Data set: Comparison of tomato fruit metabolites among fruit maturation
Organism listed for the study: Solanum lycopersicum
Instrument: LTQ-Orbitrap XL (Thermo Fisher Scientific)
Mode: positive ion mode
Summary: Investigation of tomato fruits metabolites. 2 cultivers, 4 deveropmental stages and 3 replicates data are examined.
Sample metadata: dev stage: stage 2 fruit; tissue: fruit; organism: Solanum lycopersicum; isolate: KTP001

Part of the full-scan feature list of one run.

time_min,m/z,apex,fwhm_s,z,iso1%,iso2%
70.35,235.185,7.7e4,34,-,-,-
70.35,199.301,5.7e4,19,-,-,-
70.35,327.130,3.8e4,15,-,-,-
70.35,577.777,3.7e4,26,-,-,-
70.42,327.124,4.2e4,13,-,-,-
70.45,235.175,6.6e4,28,-,-,-
70.48,235.186,6.2e4,23,-,-,-
70.51,578.038,3.6e4,23,-,-,-
70.64,199.302,5.9e4,10,-,-,-
70.67,235.176,7.5e4,38,-,-,-
70.67,327.136,3.9e4,15,-,-,-
70.73,534.937,4.2e4,36,-,-,-
70.80,199.307,4.6e4,17,-,-,-
70.92,327.121,5.5e4,28,-,-,-
70.95,199.304,5.6e4,30,-,-,-
70.98,235.174,5.3e4,21,-,-,-
71.11,235.170,3.9e4,31,-,-,-
71.11,327.113,3.5e4,15,-,-,-
71.17,195.088,8.1e4,130,-,-,-
71.17,577.836,3.3e4,19,-,-,-
71.21,238.071,1.0e5,1529,1,11,-
71.27,199.306,5.8e4,21,-,-,-
71.27,327.131,4.8e4,21,-,-,-
71.30,378.043,3.7e4,51,-,-,-
71.37,628.195,4.5e4,19,1,39,-
71.43,327.126,4.3e4,15,-,-,-
71.43,577.885,3.2e4,23,-,-,-
71.46,577.663,3.8e4,19,-,-,-
71.59,327.137,3.9e4,13,-,-,-
71.59,307.991,3.2e4,15,-,-,-
71.62,199.310,7.1e4,17,-,-,-
71.68,327.116,5.1e4,15,-,-,-
71.68,577.857,4.2e4,42,-,-,-
71.78,578.015,3.3e4,25,-,-,-
71.78,577.981,3.3e4,16,-,-,-
71.81,199.311,6.2e4,16,-,-,-
71.88,235.175,6.4e4,33,-,-,-
71.88,327.133,5.0e4,14,-,-,-
71.88,577.750,4.2e4,19,-,-,-
71.91,199.313,5.9e4,14,-,-,-
